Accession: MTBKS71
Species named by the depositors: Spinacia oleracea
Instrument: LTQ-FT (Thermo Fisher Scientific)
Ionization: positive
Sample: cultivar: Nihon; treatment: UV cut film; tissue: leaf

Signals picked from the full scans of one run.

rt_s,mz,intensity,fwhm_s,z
3029,368.576,7.8e3,39,-
3029,1098.890,7.6e3,12,1
3031,1464.025,2.3e4,20,1
3031,540.948,2.2e4,59,-
3031,691.071,2.1e4,24,-
3031,855.747,2.0e4,44,-
3031,311.995,1.5e4,14,-
3031,469.355,1.4e4,26,1
3031,919.719,1.1e4,14,1
3031,425.282,1.1e4,18,-
3031,378.030,1.0e4,24,-
3031,607.267,9.4e3,43,1
3031,893.703,8.7e3,16,-
3031,368.582,8.4e3,28,-
3031,756.556,8.0e3,12,-
3031,1101.643,7.8e3,50,-
3031,617.421,7.4e3,14,1
3033,1083.690,1.7e4,251,1
3033,350.117,1.6e4,41,-
3033,1490.040,1.5e4,48,1
3033,618.430,1.2e4,12,-
3033,552.841,1.2e4,16,-
3033,601.427,1.2e4,12,-
3033,502.589,1.1e4,10,-
3033,425.267,8.6e3,12,-
3033,1072.873,8.1e3,14,1
3033,460.703,8.1e3,11,-
3033,1238.791,7.9e3,16,2
3035,614.305,1.7e4,16,-
3035,425.289,1.1e4,18,-
3035,716.231,9.4e3,12,1
3036,702.215,2.4e4,22,1
3036,502.615,9.5e3,20,-
3040,789.783,1.0e4,20,-
3042,394.916,9.5e3,11,-
3051,789.795,1.1e4,13,-
3053,1100.715,7.5e3,51,-
3055,394.899,9.4e3,17,-
3059,614.305,1.4e4,13,-
3059,311.995,9.2e3,16,-
3063,617.421,1.3e4,16,-
3063,618.429,1.1e4,11,-
3064,921.427,1.0e4,27,-
3064,425.284,9.7e3,16,-
3064,368.584,7.8e3,16,-
3066,601.427,1.5e4,12,1
3068,618.430,1.0e4,8,-
3069,552.884,1.2e4,15,-
3069,599.411,8.9e3,17,1
3071,368.580,7.4e3,35,-
3073,236.184,2.3e4,41,1
3074,614.302,1.9e4,11,-
3074,691.083,1.9e4,23,-
3074,552.875,1.6e4,23,-
3074,394.912,1.2e4,8,-
3074,1105.712,1.1e4,20,-
3074,425.286,1.1e4,20,-
3074,460.726,1.0e4,24,-
3074,368.588,7.9e3,10,-
3076,655.278,8.0e3,15,-
3078,1213.582,1.9e4,18,1
3078,614.313,1.3e4,8,-
3078,789.826,1.1e4,20,-
3078,541.282,9.1e3,28,-
3078,394.922,8.5e3,16,-
3078,502.619,8.2e3,16,-
3078,607.310,7.9e3,21,-
3078,1105.744,7.6e3,18,-
3079,841.467,1.1e4,25,-
3081,614.283,1.6e4,13,-
3081,1216.573,1.3e4,25,-
3081,921.422,1.1e4,11,-
3081,502.598,9.6e3,10,-
3081,460.715,7.5e3,16,-
3082,614.293,1.7e4,21,-
3082,552.868,1.4e4,30,-
3082,502.608,1.1e4,37,-
3082,732.564,8.1e3,25,-
3082,368.582,7.8e3,16,-
3084,789.805,1.4e4,26,-
3084,350.117,1.0e4,6,-
3089,619.437,1.7e4,20,1
3089,618.431,8.8e3,16,-
3091,789.839,1.3e4,11,-
3091,552.896,1.2e4,13,-
3091,425.307,8.4e3,8,-
3092,601.427,2.0e4,18,1
3092,425.289,7.4e3,16,-
3094,617.421,1.5e4,18,1
3094,691.102,1.4e4,10,-
3094,898.556,9.0e3,13,1
3094,921.453,8.6e3,36,-
3094,502.625,7.7e3,21,-
3095,789.827,1.1e4,12,-
3095,394.922,8.6e3,10,-
3095,1105.735,7.8e3,29,-
3095,460.740,7.5e3,25,-
3100,552.861,7.7e3,12,-
3102,789.809,1.0e4,18,-
3104,502.612,9.5e3,13,-
3104,1105.713,8.0e3,16,-
3108,611.289,1.1e4,104,-
3108,394.914,8.4e3,35,-
3110,775.538,1.6e4,21,1
3110,757.527,1.4e4,21,1
3110,541.281,1.0e4,19,-
3110,610.213,8.0e3,16,-
3113,691.111,1.2e4,11,-
3113,552.892,1.0e4,15,-
3115,540.948,1.9e4,155,-
3115,350.117,1.3e4,91,-
3115,1383.815,8.9e3,17,1
3117,614.312,1.4e4,34,-
3117,691.089,1.3e4,33,-
3117,552.883,1.1e4,34,-
3117,311.995,1.0e4,61,-
3117,789.818,8.8e3,11,-
3125,309.998,3.0e4,26,1
3125,1123.622,2.3e4,271,-
3125,236.184,2.2e4,15,-
3125,614.285,1.6e4,13,-
3125,691.070,1.6e4,30,-
3125,552.859,1.3e4,26,-
3125,394.902,1.0e4,24,-
3125,425.278,9.8e3,19,-
3125,502.600,9.1e3,24,-
3125,368.576,7.7e3,24,-
3127,381.036,8.1e3,56,-
3130,541.282,1.1e4,60,-
3130,921.409,8.8e3,11,-
3132,614.273,1.2e4,7,-
3132,691.054,1.2e4,7,-
3132,552.849,1.0e4,11,-
3132,311.995,9.5e3,17,-
3132,502.592,7.5e3,19,-
3136,585.453,7.8e3,26,1
3136,394.905,7.8e3,17,-
3138,1088.642,1.8e4,24,1
3140,789.797,8.6e3,24,-
3140,1251.798,8.5e3,52,-
3141,614.291,1.1e4,24,-
3147,394.915,8.9e3,17,-
3147,425.292,8.7e3,15,-
3147,502.620,7.8e3,7,-
3149,401.284,8.0e3,17,1
3151,614.316,7.4e3,41,-
3154,1124.626,1.4e4,267,-
3154,1238.290,8.9e3,110,-
3154,502.616,7.8e3,22,-
3158,607.257,2.3e4,11,1
3158,691.082,1.5e4,74,-
3158,552.868,1.2e4,32,-
3158,394.909,9.6e3,9,-
3158,460.726,8.0e3,28,-
3160,554.177,1.4e4,11,1
3160,614.323,1.3e4,22,-
3160,691.110,1.3e4,9,-
3160,601.427,1.1e4,22,1
3160,394.925,8.0e3,22,-
3160,502.628,7.4e3,13,-
3162,552.884,1.0e4,15,-
3162,583.416,9.8e3,26,-
3164,1382.119,9.0e3,24,-
3164,394.918,7.8e3,16,-
3164,469.355,7.6e3,49,-
3166,1250.796,7.5e3,100,-
3167,308.001,3.0e4,24,-
3167,1105.672,1.5e4,48,-
3167,311.995,1.0e4,28,-
3167,956.634,9.1e3,26,-
3167,1492.048,7.4e3,134,1
3169,898.634,2.2e4,41,-
3169,1105.708,8.5e3,22,-
3175,614.298,1.4e4,58,-
3175,541.282,8.1e3,22,-
3177,1038.489,1.3e4,43,1
3177,757.527,8.0e3,13,1
3178,792.565,2.7e4,19,1
3180,614.286,1.2e4,6,-
3180,691.069,1.2e4,6,-
3180,350.117,1.1e4,19,-
3180,502.607,8.6e3,32,-
3180,394.901,7.8e3,13,-
3182,552.856,1.0e4,10,-
3188,789.809,1.1e4,20,-
3188,460.721,8.3e3,17,-
3188,425.285,8.3e3,13,-
3190,811.921,1.3e4,180,-
3190,381.036,8.4e3,50,-
3192,899.793,1.6e4,146,-
3192,614.315,1.3e4,9,-
3192,691.103,1.3e4,13,-
3192,552.886,1.1e4,13,-
3192,789.825,9.8e3,20,-
3192,502.622,8.2e3,16,-
3192,750.524,8.0e3,35,1
3192,394.919,7.7e3,14,-
3192,311.995,7.3e3,8,-
3196,614.305,1.3e4,20,-
3197,552.873,1.1e4,20,-
3197,1226.703,8.9e3,16,-
3197,502.614,8.6e3,18,-
3197,1105.726,7.9e3,12,-
3197,1382.141,7.4e3,11,-
3199,599.395,1.9e4,18,1
3199,691.119,8.9e3,13,-
3199,614.331,8.4e3,7,-
3199,552.902,7.7e3,14,-
3203,1225.700,9.7e3,20,-
3206,766.549,1.8e4,20,1
3210,691.065,1.1e4,11,-
3210,614.282,1.1e4,11,-
3210,552.855,9.2e3,9,-
3210,789.784,8.3e3,7,-
3214,236.184,2.1e4,22,-
3218,309.998,2.1e4,9,-
3219,789.820,9.1e3,11,-
3221,552.863,8.4e3,19,-
3225,614.313,1.2e4,16,-
3225,502.622,8.5e3,28,-
3227,691.102,1.3e4,24,-
3228,552.881,1.1e4,28,-
3228,789.824,1.0e4,9,-
3228,1382.149,7.9e3,15,-
3232,691.077,1.1e4,7,-
3234,924.274,8.2e3,34,-
3236,311.995,7.7e3,24,-
3240,540.948,1.7e4,15,-
3241,236.184,2.1e4,31,1
3243,565.405,1.7e4,17,-
3245,736.501,7.5e3,10,1
3247,552.856,8.4e3,10,-
3253,309.998,2.4e4,36,-
3253,502.616,7.3e3,32,-
3255,691.081,1.3e4,44,-
3255,1382.119,7.7e3,39,-
3257,1383.815,2.4e4,22,1
3257,797.520,1.6e4,24,1
3257,813.494,1.1e4,20,-
3257,552.878,9.8e3,18,-
3259,806.580,2.0e4,22,1
3259,236.184,1.6e4,8,-
3259,789.816,9.0e3,12,-
3259,1197.683,8.2e3,20,2
3261,1150.570,1.1e4,18,1
3263,845.591,1.5e4,22,1
3265,308.001,2.4e4,17,-
3265,859.607,1.9e4,22,1
3265,862.607,1.7e4,20,1
3265,1385.821,1.3e4,22,-
3265,1106.674,7.6e3,75,-
3267,614.296,1.2e4,44,-
3276,1147.760,8.8e3,31,-
3276,789.799,7.7e3,15,-
3280,309.998,2.2e4,29,-
3282,789.808,8.2e3,17,-
3282,1010.645,7.5e3,25,1
3284,940.601,1.0e4,27,-
3284,1146.757,1.0e4,37,-
3286,747.507,2.2e4,27,1
3286,996.629,1.5e4,27,1
3286,993.630,1.1e4,27,1
3286,909.560,8.5e3,25,1
3286,1258.671,7.6e3,25,-
3288,931.542,1.4e4,25,-
3288,1284.594,8.4e3,27,1
3290,309.998,2.1e4,16,-
3290,1264.694,9.3e3,23,2
3290,1120.734,9.0e3,98,1
3292,979.614,8.4e3,29,1
3292,1465.029,8.4e3,21,1
3294,932.545,8.2e3,29,1
3296,898.790,1.7e4,19,-
3296,1491.044,8.9e3,33,-
3296,872.773,8.5e3,23,-
3300,691.093,1.5e4,26,-
3300,614.307,1.4e4,26,-
3300,789.818,1.3e4,39,-
3300,394.915,7.4e3,11,-
3302,614.295,1.8e4,15,-
3302,691.079,1.7e4,11,-
3302,552.868,1.5e4,17,-
3302,552.883,1.5e4,33,-
3302,394.904,1.4e4,22,-
3302,1382.145,1.3e4,34,-
3302,359.735,1.3e4,9,-
3302,460.737,1.1e4,9,-
3302,460.726,1.1e4,16,-
3302,826.410,1.1e4,7,2
3302,425.281,1.1e4,18,-
3302,179.869,9.2e3,11,-
3302,1447.794,9.0e3,11,-
3302,378.029,8.3e3,9,-
3302,541.948,8.3e3,7,-
3302,269.803,7.8e3,16,-
3304,691.104,2.9e4,7,-
3304,614.317,2.9e4,7,-
3304,614.331,2.7e4,11,-
3304,1114.557,2.1e4,7,2
3304,552.900,2.0e4,12,-
3304,1080.224,1.9e4,7,3
3304,552.888,1.9e4,16,-
3304,789.829,1.8e4,12,-
3304,502.625,1.7e4,7,-
3304,425.302,1.7e4,7,-
3304,625.278,1.7e4,12,1
3304,460.743,1.7e4,18,-
3304,394.921,1.7e4,5,-
3304,552.906,1.7e4,13,-
3304,615.406,1.5e4,9,-
3304,553.263,1.5e4,5,3
3304,359.739,1.4e4,18,-
3304,1450.816,1.3e4,29,1
3304,539.596,1.3e4,7,-
3304,269.801,1.3e4,9,-
3304,502.636,1.3e4,13,-
3304,394.924,1.2e4,7,-
3304,269.806,1.2e4,9,-
3304,539.586,1.2e4,7,-
3304,368.592,1.2e4,20,-
3304,810.862,1.1e4,12,2
3304,539.606,1.1e4,14,-
3304,215.844,1.1e4,7,-
3304,359.732,1.1e4,14,-
3304,215.842,1.0e4,12,-
3304,179.868,1.0e4,7,-
3304,215.841,9.6e3,7,-
3304,834.407,8.9e3,11,2
3304,1108.665,8.9e3,7,-
3304,327.690,8.7e3,12,-
3304,359.726,8.2e3,11,-
3304,641.271,8.1e3,5,-
3305,534.938,1.8e4,10,3
3305,921.461,1.0e4,13,-
3305,810.448,8.5e3,19,2
3305,958.396,8.3e3,9,-
3309,267.951,2.1e4,7,-
3309,265.954,1.8e4,9,-
3309,626.346,1.8e4,15,1
3309,808.410,1.4e4,15,-
3309,425.296,1.0e4,25,-
3309,607.267,9.4e3,19,1
3311,691.067,1.5e4,17,-
3311,614.284,1.3e4,9,-
3311,552.858,1.2e4,8,-
3317,267.951,9.3e3,12,-
3334,821.910,1.2e4,40,-
3379,691.094,1.0e4,22,-
3379,614.308,9.2e3,29,-
3379,552.884,9.1e3,16,-
3379,789.821,8.5e3,18,-
3387,397.213,7.8e3,13,-
3390,829.392,8.3e3,13,2
3392,821.409,2.1e4,83,2
3392,691.069,9.0e3,14,-
3392,614.288,8.7e3,14,-
